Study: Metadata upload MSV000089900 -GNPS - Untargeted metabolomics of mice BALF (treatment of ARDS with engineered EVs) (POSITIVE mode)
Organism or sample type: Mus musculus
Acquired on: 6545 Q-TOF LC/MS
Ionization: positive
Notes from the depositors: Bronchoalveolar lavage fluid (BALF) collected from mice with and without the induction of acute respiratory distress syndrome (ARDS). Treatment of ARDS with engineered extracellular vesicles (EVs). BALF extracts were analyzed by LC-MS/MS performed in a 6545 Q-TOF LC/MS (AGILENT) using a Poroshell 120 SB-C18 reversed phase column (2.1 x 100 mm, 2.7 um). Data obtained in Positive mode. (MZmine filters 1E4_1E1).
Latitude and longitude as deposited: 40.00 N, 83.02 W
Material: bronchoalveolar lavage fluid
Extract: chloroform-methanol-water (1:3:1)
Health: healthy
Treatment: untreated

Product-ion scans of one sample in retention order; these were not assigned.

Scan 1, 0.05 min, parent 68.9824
Peak m/z, I
68.9514, 73
68.9818, 100
69.0124, 7
69.0442, 19

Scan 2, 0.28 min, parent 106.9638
Peak m/z, I
58.9695, 13
59.0072, 56
60.9865, 68
70.9795, 33
75.0020, 48
77.0191, 21
78.9858, 13
88.9526, 100
89.0186, 54
97.9554, 9

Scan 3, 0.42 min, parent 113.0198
Peak m/z, I
55.9738, 6
84.9586, 80
89.9564, 4
93.0106, 9
95.0087, 100
98.9713, 9
99.9747, 8
102.9609, 10
110.9409, 5
113.0195, 98

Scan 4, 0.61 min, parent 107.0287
Peak m/z, I
77.0197, 6
78.9951, 12
88.9528, 32
88.9905, 25
89.0167, 6
97.0076, 2
97.9568, 5
107.0293, 100

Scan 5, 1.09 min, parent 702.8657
Peak m/z, I
90.9765, 8
158.9633, 17
226.9527, 100
227.9531, 3
294.9414, 5
362.9267, 29
430.9155, 16
498.9011, 2

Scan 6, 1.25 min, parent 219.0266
Peak m/z, I
82.9453, 100
82.9723, 4
90.9745, 44
90.9988, 5
98.9173, 6
180.8991, 6

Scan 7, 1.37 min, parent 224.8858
Peak m/z, I
59.9354, 10
98.9836, 21
164.9291, 100
224.8875, 86

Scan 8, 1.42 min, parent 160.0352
Peak m/z, I
160.0292, 27
160.0953, 100
160.1472, 4
160.4463, 9

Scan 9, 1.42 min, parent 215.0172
Peak m/z, I
76.5947, 2
136.9279, 58
215.0141, 100

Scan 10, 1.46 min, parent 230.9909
Peak m/z, I
70.0635, 100
80.9490, 39
81.0932, 14
101.0248, 23
129.0861, 16
131.8879, 20
141.1114, 75

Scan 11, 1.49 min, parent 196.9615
Peak m/z, I
80.9475, 62
80.9717, 3
81.0247, 3
83.0234, 3
98.9840, 100
113.0590, 5
178.8820, 4
178.9097, 7
196.9612, 74

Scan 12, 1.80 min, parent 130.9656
Peak m/z, I
84.0808, 2
84.9600, 100
86.9757, 3
89.0577, 3
102.9439, 8
130.9655, 19

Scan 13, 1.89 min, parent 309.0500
Peak m/z, I
100.9912, 11
128.9866, 65
135.0030, 30
145.0169, 7
155.0029, 4
173.0126, 100
174.9897, 8
201.0041, 9
218.9289, 5
219.0180, 37

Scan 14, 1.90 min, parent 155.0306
Peak m/z, I
55.0167, 50
56.9660, 28
64.9966, 67
74.0023, 12
80.9933, 5
100.9909, 33
110.0712, 4
110.9757, 100
128.9862, 90
146.9951, 3

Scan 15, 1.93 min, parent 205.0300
Peak m/z, I
60.0781, 5
85.0286, 24
86.0326, 26
100.9884, 13
114.9972, 100
133.0077, 91
135.0781, 8
141.0271, 4
169.0073, 10
177.0363, 14

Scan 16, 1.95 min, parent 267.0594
Peak m/z, I
56.9638, 23
86.9631, 12
128.9880, 30
135.0264, 11
139.0233, 10
147.0107, 9
175.0170, 8
203.0024, 13
220.9761, 7
267.0571, 100

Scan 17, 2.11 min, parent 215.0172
Peak m/z, I
51.0328, 1
83.9927, 2
136.9335, 18
171.8264, 1
182.9370, 12
196.8854, 10
196.9541, 3
196.9807, 4
205.9588, 2
215.0175, 100

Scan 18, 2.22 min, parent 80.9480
Peak m/z, I
62.9619, 2
65.9939, 1
80.9481, 100

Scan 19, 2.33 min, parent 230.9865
Peak m/z, I
84.9601, 20
96.9965, 24
98.9762, 37
111.9810, 23
118.9886, 25
124.9900, 100
126.9680, 9
133.0230, 13
140.9841, 24
168.9828, 10

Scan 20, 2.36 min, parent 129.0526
Peak m/z, I
68.9967, 100
84.9592, 5
87.0080, 15
100.9286, 6
120.8411, 2
129.0519, 11

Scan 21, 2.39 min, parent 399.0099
Peak m/z, I
100.9904, 14
124.9907, 33
140.9857, 11
168.9813, 16
186.9912, 18
206.9835, 100
230.9807, 22
267.0050, 17
293.0198, 23
318.9993, 9

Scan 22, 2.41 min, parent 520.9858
Peak m/z, I
84.9598, 43
112.0866, 32
124.9913, 100
136.9305, 41
186.9899, 53
230.9807, 68
266.9559, 43
328.9589, 50
404.9981, 85
423.0100, 61

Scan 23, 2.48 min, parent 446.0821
Peak m/z, I
152.0315, 5
187.9975, 5
189.0505, 6
235.0581, 46
236.0634, 4
244.0094, 4
281.0626, 100
312.9883, 4
317.0404, 35
410.1055, 13

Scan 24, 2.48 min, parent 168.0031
Peak m/z, I
56.9656, 23
57.0545, 3
121.9910, 100
140.0011, 45
152.0130, 8

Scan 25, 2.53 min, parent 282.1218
Peak m/z, I
130.0491, 7
131.0546, 8
150.0773, 64
152.0313, 60
153.0358, 100
167.9953, 3
196.0675, 4
222.0037, 6
231.9923, 7
235.9355, 4

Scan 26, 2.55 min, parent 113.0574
Peak m/z, I
56.9644, 53
60.9860, 64
61.0128, 4
65.9639, 51
65.9862, 3
68.9809, 15
75.0006, 42
92.9932, 100
95.0069, 23

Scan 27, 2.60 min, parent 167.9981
Peak m/z, I
56.9639, 18
121.9515, 11
121.9914, 100
140.0009, 17

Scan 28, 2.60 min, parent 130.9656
Peak m/z, I
84.0436, 4
84.9602, 100
100.9295, 3
112.9488, 2
130.9665, 25

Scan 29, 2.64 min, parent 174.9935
Peak m/z, I
56.9654, 23
68.9977, 16
72.0781, 13
84.9604, 100
100.9903, 26
111.0098, 31
128.9859, 11
129.0203, 16
139.0027, 26
142.9491, 29

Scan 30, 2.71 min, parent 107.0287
Peak m/z, I
50.9560, 1
69.0685, 4
70.9798, 4
71.9826, 2
74.9300, 31
77.0148, 3
88.9527, 39
88.9914, 13
89.0197, 12
107.0282, 100

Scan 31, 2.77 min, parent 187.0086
Peak m/z, I
68.9812, 55
86.9904, 17
96.9965, 42
97.9694, 22
98.9925, 77
106.9477, 16
118.9236, 23
136.9317, 100
153.0384, 18
168.9987, 60

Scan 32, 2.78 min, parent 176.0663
Peak m/z, I
53.9356, 21
57.0696, 14
72.0798, 38
73.0838, 37
98.0925, 24
111.9515, 42
111.9788, 14
119.0885, 51
130.0255, 47
176.0669, 100

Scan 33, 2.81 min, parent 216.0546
Peak m/z, I
56.9651, 12
84.0240, 11
84.9606, 100
88.0753, 7
124.0454, 7
134.9579, 5
140.9712, 11
153.0250, 8
170.0510, 20
183.9655, 14

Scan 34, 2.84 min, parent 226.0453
Peak m/z, I
56.0493, 16
118.9921, 8
121.0228, 38
139.9635, 13
151.0837, 15
162.0721, 33
170.0529, 16
194.0393, 21
195.0544, 22
226.0451, 100

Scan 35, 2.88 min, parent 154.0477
Peak m/z, I
81.0072, 78
110.0346, 59
111.0417, 100
118.9196, 53
137.0165, 77
154.0479, 81

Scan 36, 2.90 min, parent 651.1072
Peak m/z, I
204.9796, 5
249.0093, 5
312.0525, 10
344.0240, 23
378.0103, 5
483.0553, 9
522.0673, 20
576.0688, 5
633.0884, 15
651.1074, 100

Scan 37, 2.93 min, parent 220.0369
Peak m/z, I
180.9502, 7
188.0699, 18
188.9426, 12
201.9616, 11
202.0422, 28
202.0645, 48
202.8400, 2
220.0333, 100

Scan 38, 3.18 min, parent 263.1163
Peak m/z, I
130.8873, 5
133.0619, 5
145.0710, 7
175.0970, 7
209.9390, 7
244.9795, 6
245.0070, 9
245.0275, 9
247.8521, 5
263.1155, 100

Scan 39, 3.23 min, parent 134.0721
Peak m/z, I
57.9395, 16
68.9831, 17
69.9835, 85
72.9365, 15
74.0573, 20
84.9595, 44
87.0461, 27
116.9307, 33
117.0748, 27
134.0715, 100

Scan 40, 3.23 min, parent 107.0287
Peak m/z, I
74.9319, 30
75.0009, 4
77.0182, 2
87.9418, 5
88.9516, 12
88.9907, 4
89.0173, 7
89.0424, 22
97.9582, 18
107.0280, 100

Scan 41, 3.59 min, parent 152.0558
Peak m/z, I
81.0336, 10
84.9579, 7
89.0529, 11
134.0299, 8
134.8851, 9
135.0312, 10
136.0370, 5
136.9729, 3
142.9421, 12
152.0536, 100

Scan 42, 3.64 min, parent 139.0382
Peak m/z, I
74.9301, 37
77.0133, 3
95.0366, 11
103.0066, 9
118.9169, 23
120.9137, 5
121.0405, 100
136.9338, 4

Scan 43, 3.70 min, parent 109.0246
Peak m/z, I
69.0009, 11
76.9283, 26
76.9637, 11
76.9974, 2
79.0139, 13
79.1153, 3
80.9443, 4
90.9795, 48
95.0074, 4
109.0237, 100

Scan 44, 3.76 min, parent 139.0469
Peak m/z, I
74.9308, 56
79.0556, 11
87.0306, 13
88.9527, 8
93.0447, 8
102.9439, 13
103.0103, 12
120.9526, 22
121.0036, 16
121.0394, 100

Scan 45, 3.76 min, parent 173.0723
Peak m/z, I
68.9825, 58
69.0709, 24
86.9930, 44
98.9935, 100
124.9627, 15
136.9287, 8
136.9455, 11
140.9557, 8
154.9767, 16
173.0685, 19

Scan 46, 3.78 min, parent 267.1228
Peak m/z, I
69.0709, 8
88.9638, 12
94.9736, 9
127.0594, 8
145.0273, 29
145.0713, 33
163.0378, 100
195.1215, 8
231.1451, 12
267.1197, 9

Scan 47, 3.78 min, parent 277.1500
Peak m/z, I
86.9936, 11
98.9917, 32
155.0544, 6
155.0660, 11
173.0659, 100
184.8844, 10
221.0139, 6
226.9017, 11
230.9762, 8
231.1444, 8

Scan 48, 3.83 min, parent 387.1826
Peak m/z, I
112.0507, 67
179.0142, 100
242.0275, 68
283.1006, 47
310.8363, 64
318.9701, 49
322.9329, 51
332.8176, 46
354.8539, 56
369.8705, 47

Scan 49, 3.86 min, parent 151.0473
Peak m/z, I
59.0698, 38
73.0012, 46
74.9313, 29
78.9857, 38
86.9552, 71
88.9117, 25
94.9566, 56
95.0589, 33
103.0128, 100
133.0263, 59

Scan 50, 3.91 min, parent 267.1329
Peak m/z, I
66.9818, 5
207.0627, 6
234.9078, 26
234.9550, 16
248.8783, 12
248.9209, 12
248.9679, 6
249.9639, 4
258.8571, 9
267.1349, 100

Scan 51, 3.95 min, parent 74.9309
Peak m/z, I
56.9658, 7
65.9782, 5
74.9310, 100

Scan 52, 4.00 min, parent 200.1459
Peak m/z, I
84.9595, 28
98.0938, 14
118.9193, 18
136.9314, 100
142.1036, 50
147.9198, 23
168.8603, 17
181.9352, 15
182.1365, 71
200.1458, 93

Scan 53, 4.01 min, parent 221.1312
Peak m/z, I
141.8629, 3
170.9145, 5
185.0085, 8
188.9111, 10
188.9563, 3
189.0106, 5
202.8757, 4
202.9726, 5
211.8217, 3
221.1305, 100

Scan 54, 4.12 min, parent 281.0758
Peak m/z, I
82.9444, 42
84.9594, 47
198.9303, 65
216.9379, 48
220.8783, 43
230.8743, 41
230.9595, 100
243.9664, 50
245.0899, 40
248.8960, 39

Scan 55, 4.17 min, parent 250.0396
Peak m/z, I
67.9805, 37
72.0786, 8
84.9585, 5
144.9357, 11
158.0318, 14
160.0435, 81
178.0518, 8
186.0228, 10
204.0338, 100
204.9004, 6

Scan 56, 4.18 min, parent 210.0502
Peak m/z, I
84.9562, 11
120.0809, 11
120.1316, 1
173.9395, 19
210.0488, 100

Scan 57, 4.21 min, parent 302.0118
Peak m/z, I
120.0819, 13
136.9311, 100
153.9566, 16
204.0318, 61
209.9485, 10
222.0016, 11
252.9100, 13
256.9893, 48
283.9971, 23
302.0147, 33

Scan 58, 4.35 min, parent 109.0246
Peak m/z, I
58.9528, 11
59.0071, 12
59.0375, 1
76.9287, 36
79.0133, 17
81.0778, 3
84.9596, 6
90.9794, 25
91.9402, 3
109.0241, 100

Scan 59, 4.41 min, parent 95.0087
Peak m/z, I
62.9456, 5
62.9813, 4
65.0006, 5
75.0027, 10
76.9268, 10
76.9640, 12
82.9596, 4
92.9672, 4
92.9959, 11
95.0086, 100

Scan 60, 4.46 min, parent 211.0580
Peak m/z, I
72.0779, 68
80.9488, 100
84.9621, 95
146.9569, 40
164.9842, 68
174.8750, 46
174.9338, 35
178.9582, 81
179.0706, 38
182.9214, 39

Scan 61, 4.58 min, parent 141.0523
Peak m/z, I
74.9320, 20
76.9273, 100
76.9954, 15
79.0133, 5
82.9450, 18
90.9767, 18
95.0496, 9
107.0102, 6
108.9762, 15
122.9138, 10

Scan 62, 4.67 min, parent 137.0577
Peak m/z, I
56.9637, 4
68.9807, 2
73.9364, 4
88.9975, 10
90.8780, 2
106.9765, 12
106.9968, 5
118.9218, 100
119.0069, 4

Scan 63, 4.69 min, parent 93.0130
Peak m/z, I
60.9487, 5
74.9291, 5
75.0017, 13
84.9599, 7
90.9967, 4
93.0124, 100

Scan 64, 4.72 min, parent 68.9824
Peak m/z, I
53.0048, 6
59.9685, 100
60.0108, 4
68.9807, 31

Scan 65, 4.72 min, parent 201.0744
Peak m/z, I
58.0636, 24
118.9201, 10
122.9510, 7
136.9308, 98
143.0368, 9
154.0576, 24
156.9898, 11
159.0842, 11
168.9580, 27
201.0742, 100

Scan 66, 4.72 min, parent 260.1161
Peak m/z, I
146.0794, 5
210.9074, 5
227.9664, 3
228.8147, 3
242.8858, 3
242.9183, 3
242.9488, 4
242.9788, 4
250.9154, 8
260.1155, 100

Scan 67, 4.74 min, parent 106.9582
Peak m/z, I
59.0076, 78
59.0291, 7
74.9308, 100
75.0024, 85
77.0195, 14
77.0336, 3
78.9546, 4
78.9822, 3
88.9535, 39
89.0186, 48

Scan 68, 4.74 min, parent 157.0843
Peak m/z, I
56.9639, 70
77.9396, 5
92.9756, 44
99.0299, 68
99.0694, 4
99.0833, 4
157.0837, 100

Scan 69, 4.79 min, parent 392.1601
Peak m/z, I
156.0750, 5
200.1053, 6
258.0653, 100
262.0942, 19
269.0268, 6
307.8144, 5
326.8111, 6
335.8385, 5
344.1442, 9
392.1572, 16

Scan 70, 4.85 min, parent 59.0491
Peak m/z, I
58.0645, 8
58.9587, 13
58.9860, 1
59.0060, 4
59.0292, 15
59.0490, 100
59.0862, 1
59.3343, 2

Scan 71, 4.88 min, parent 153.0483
Peak m/z, I
84.9611, 27
88.9060, 24
88.9542, 100
104.9579, 43
105.0084, 58
116.9301, 29
120.9544, 74
122.9708, 56
135.0187, 33
136.9332, 31

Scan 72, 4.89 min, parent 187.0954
Peak m/z, I
68.9826, 8
74.9294, 8
101.0696, 7
118.9212, 31
122.9147, 9
123.0409, 9
136.9311, 100
137.9146, 7
138.9797, 23
168.9487, 9

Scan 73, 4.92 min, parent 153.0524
Peak m/z, I
62.9820, 55
74.9318, 36
87.0124, 40
88.9528, 100
93.0148, 84
102.9489, 35
105.0125, 76
106.9876, 39
122.9698, 84
136.0394, 92

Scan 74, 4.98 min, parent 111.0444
Peak m/z, I
55.0516, 30
60.9870, 56
65.9813, 55
74.9322, 52
78.9240, 39
78.9820, 55
84.9591, 24
93.0016, 100
93.0449, 27
111.0404, 31

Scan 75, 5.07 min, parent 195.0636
Peak m/z, I
61.0390, 13
84.9598, 100
88.9965, 11
132.9058, 6
133.0877, 15
134.9371, 7
138.9638, 10
150.0730, 9
162.9515, 12
163.0122, 11

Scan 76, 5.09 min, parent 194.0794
Peak m/z, I
120.0432, 5
130.9651, 10
160.9706, 2
162.0051, 9
162.0337, 1
162.9395, 3
163.0145, 6
184.9119, 8
186.8231, 3
194.0783, 100

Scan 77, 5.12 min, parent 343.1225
Peak m/z, I
80.9464, 4
157.0812, 5
171.0329, 9
173.0492, 53
185.0606, 5
209.0250, 100
249.1031, 7
305.1263, 6
307.1065, 4
307.1435, 43

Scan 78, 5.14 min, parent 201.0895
Peak m/z, I
56.9657, 4
84.9607, 17
87.9425, 5
115.0078, 4
118.9186, 6
131.9169, 5
136.9308, 100
140.9593, 5
143.0026, 12
168.9585, 7

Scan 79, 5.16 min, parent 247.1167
Peak m/z, I
84.9589, 42
102.9255, 23
115.0881, 26
119.0525, 36
182.9637, 27
196.8587, 41
196.9893, 39
205.8939, 46
215.0890, 100
247.1148, 39

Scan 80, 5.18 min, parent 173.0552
Peak m/z, I
56.9636, 32
106.9522, 42
110.9742, 25
112.9914, 34
124.9647, 100
134.9418, 26
136.9310, 32
140.9237, 31
140.9566, 27
154.9761, 49

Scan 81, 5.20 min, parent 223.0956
Peak m/z, I
56.9648, 20
84.9614, 100
118.9198, 15
118.9997, 62
137.9075, 25
172.9313, 23
186.7955, 21
190.9780, 18
204.9207, 17
223.0946, 67

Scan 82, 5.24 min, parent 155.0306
Peak m/z, I
84.9586, 6
95.0092, 6
122.9293, 24
123.0035, 100
124.9635, 9
136.9310, 53
136.9518, 15
136.9807, 6
145.9505, 9
155.0307, 62

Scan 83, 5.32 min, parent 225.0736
Peak m/z, I
175.0263, 5
180.9864, 6
189.0392, 4
192.9434, 20
192.9954, 19
206.9493, 12
208.9250, 10
210.9436, 11
215.8949, 14
225.0724, 100

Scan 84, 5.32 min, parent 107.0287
Peak m/z, I
57.9981, 8
59.0071, 46
60.9857, 8
74.9298, 100
75.0027, 82
77.0166, 7
78.9862, 9
88.9512, 15
89.0166, 19
97.0637, 7

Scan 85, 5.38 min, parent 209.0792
Peak m/z, I
84.9585, 100
112.9908, 97
113.0369, 7
172.9350, 19
177.0136, 29
190.9730, 24
192.1412, 23
196.8289, 5
207.0246, 14
209.0777, 93

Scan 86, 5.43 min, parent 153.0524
Peak m/z, I
96.0869, 100
98.9842, 79
102.9426, 38
104.9596, 93
105.0124, 74
111.9765, 52
121.0058, 58
122.9698, 76
124.9376, 57
136.9329, 69

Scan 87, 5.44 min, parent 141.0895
Peak m/z, I
56.9643, 40
76.9275, 100
81.0708, 27
99.9657, 29
100.9571, 17
106.9568, 21
109.0245, 37
122.9130, 22
122.9266, 21
122.9513, 37

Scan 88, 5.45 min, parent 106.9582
Peak m/z, I
59.0069, 39
74.9310, 98
75.0022, 100
77.0164, 23
78.9935, 3
79.0541, 5
84.9592, 3
88.9498, 3
89.0198, 24
97.9597, 10

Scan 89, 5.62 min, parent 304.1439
Peak m/z, I
145.0562, 5
211.9327, 4
215.0249, 7
259.0129, 23
268.8840, 4
268.9101, 3
272.9170, 3
272.9412, 4
277.9545, 3
304.1426, 100

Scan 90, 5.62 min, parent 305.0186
Peak m/z, I
124.9921, 7
127.0088, 9
150.9707, 50
153.0223, 7
169.0189, 39
197.0124, 73
215.0230, 17
240.8255, 8
261.1284, 11
287.1271, 100

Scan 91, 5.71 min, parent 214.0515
Peak m/z, I
76.9297, 69
84.0792, 41
84.9592, 35
118.9226, 51
136.9301, 100
152.9234, 33
156.9452, 40
195.8853, 55
196.0514, 44
214.0495, 51

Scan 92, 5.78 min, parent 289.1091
Peak m/z, I
136.9315, 11
150.0051, 12
169.0188, 13
192.9414, 12
199.0444, 21
224.9115, 20
250.9112, 15
252.9057, 13
257.1247, 11
289.1075, 100

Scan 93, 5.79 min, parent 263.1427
Peak m/z, I
86.0955, 100
98.9776, 15
118.0490, 33
145.0723, 13
150.0570, 14
159.0809, 16
176.1067, 15
212.9426, 26
226.9627, 15
227.0108, 20

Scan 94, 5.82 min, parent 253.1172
Peak m/z, I
114.9468, 34
154.0464, 30
170.9342, 38
188.9709, 53
198.9077, 62
200.0679, 31
202.9678, 42
208.9546, 49
216.9403, 67
253.1145, 100

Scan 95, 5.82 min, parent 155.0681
Peak m/z, I
64.9981, 19
76.9940, 8
90.9045, 25
92.9924, 23
95.0090, 100
104.9429, 12
111.0073, 12
118.9204, 41
122.9283, 8
136.9308, 11

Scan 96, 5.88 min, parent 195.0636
Peak m/z, I
84.9593, 100
98.9827, 19
116.9286, 14
133.9344, 18
134.0503, 16
140.9236, 9
147.0176, 10
162.9367, 11
163.0167, 18
195.0609, 24

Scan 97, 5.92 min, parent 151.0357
Peak m/z, I
73.0034, 14
86.9549, 25
86.9632, 20
88.0730, 16
88.9986, 30
103.0139, 100
118.9206, 20
119.0073, 25
132.9824, 14
133.0239, 61

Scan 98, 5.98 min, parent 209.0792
Peak m/z, I
55.0163, 61
140.0387, 24
144.9336, 27
146.9556, 15
163.0853, 18
172.9359, 28
172.9574, 17
187.0165, 42
190.9388, 15
209.0782, 100

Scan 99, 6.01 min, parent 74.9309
Peak m/z, I
50.9718, 5
74.9306, 100

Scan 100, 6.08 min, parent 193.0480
Peak m/z, I
60.0431, 72
69.0677, 75
83.0103, 72
84.9599, 100
127.9498, 57
128.9636, 62
142.9485, 80
150.1337, 48
160.9805, 83
174.9998, 98

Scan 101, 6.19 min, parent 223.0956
Peak m/z, I
56.9660, 34
84.9592, 79
97.9454, 37
130.9359, 61
136.9299, 29
142.9323, 22
160.9007, 51
172.9309, 34
190.9389, 39
223.0927, 100

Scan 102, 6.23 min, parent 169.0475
Peak m/z, I
81.0678, 6
90.9487, 6
95.0460, 11
118.9208, 38
119.0112, 15
132.9801, 7
133.0203, 5
136.9309, 100
151.1229, 4
154.0278, 4

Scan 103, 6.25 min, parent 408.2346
Peak m/z, I
138.0755, 6
182.0670, 29
286.9149, 5
295.1514, 100
308.9558, 6
319.8753, 6
340.8461, 5
347.8217, 11
349.4177, 5
373.1803, 8

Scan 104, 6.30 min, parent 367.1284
Peak m/z, I
189.0418, 5
215.0604, 3
233.0691, 15
259.0836, 2
277.0961, 22
321.1228, 100
322.1275, 4

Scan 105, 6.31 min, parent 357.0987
Peak m/z, I
189.0435, 5
215.0596, 3
233.0704, 13
259.0845, 3
277.0960, 27
321.1228, 100
322.1267, 2

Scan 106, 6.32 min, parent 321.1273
Peak m/z, I
145.0166, 16
189.0457, 54
215.0608, 9
218.9245, 7
220.8844, 7
224.9106, 8
233.0707, 100
259.0867, 9
277.0970, 76
321.1302, 69

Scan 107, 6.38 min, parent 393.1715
Peak m/z, I
232.8870, 5
249.0399, 4
329.8040, 5
331.1533, 38
342.8716, 4
347.0556, 4
347.1204, 15
349.1641, 11
375.1634, 21
393.1728, 100

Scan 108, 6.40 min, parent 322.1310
Peak m/z, I
57.0323, 52
124.9880, 54
234.0774, 51
244.8583, 34
257.9518, 41
262.9019, 36
277.0905, 35
278.0980, 55
304.1492, 51
322.1313, 100

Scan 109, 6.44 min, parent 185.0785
Peak m/z, I
90.9922, 19
106.9773, 23
120.9533, 100
121.0039, 19
122.9691, 35
136.9857, 39
152.9819, 24
153.0341, 22
156.8881, 19
166.9962, 30

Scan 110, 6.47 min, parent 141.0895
Peak m/z, I
76.9292, 45
78.9823, 17
84.9564, 31
92.9921, 63
95.0079, 20
98.9827, 23
113.9928, 44
114.0562, 100
114.0796, 13
122.9907, 32

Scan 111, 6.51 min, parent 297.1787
Peak m/z, I
80.9453, 8
148.9557, 4
186.9880, 4
209.1167, 6
214.9410, 10
217.8784, 7
228.8762, 4
265.1522, 100
279.8904, 7
297.1821, 12

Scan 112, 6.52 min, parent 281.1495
Peak m/z, I
99.0794, 12
183.0329, 9
198.9324, 17
212.9464, 36
216.9398, 27
216.9604, 10
230.9577, 27
244.9704, 15
254.1339, 8
281.1469, 100

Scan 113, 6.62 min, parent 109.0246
Peak m/z, I
76.9281, 12
76.9948, 6
79.0140, 27
84.9593, 5
86.9516, 7
90.9554, 3
90.9820, 9
92.9849, 4
107.0087, 5
109.0238, 100

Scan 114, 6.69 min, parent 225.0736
Peak m/z, I
84.9595, 100
86.9619, 72
157.0529, 38
164.9380, 90
172.9376, 43
173.0056, 40
188.9331, 52
188.9607, 31
192.9368, 59
207.0993, 59

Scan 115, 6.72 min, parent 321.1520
Peak m/z, I
68.0259, 47
70.0647, 36
159.9967, 38
220.8867, 75
248.8398, 36
252.0823, 60
254.8725, 46
270.9111, 39
302.8868, 40
321.1502, 100

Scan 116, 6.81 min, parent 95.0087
Peak m/z, I
76.9266, 6
76.9977, 25
77.0324, 1
85.9912, 7
92.9917, 9
95.0081, 100

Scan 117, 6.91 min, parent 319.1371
Peak m/z, I
56.0566, 7
86.0941, 5
159.1119, 9
160.1134, 16
188.0734, 8
257.2680, 8
268.9139, 13
268.9558, 8
272.8561, 6
287.1107, 100

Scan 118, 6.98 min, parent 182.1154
Peak m/z, I
101.9389, 2
116.9893, 3
136.9333, 3
138.9371, 2
146.0142, 3
150.0118, 4
150.0363, 1
164.0495, 1
173.9458, 1
182.1155, 100
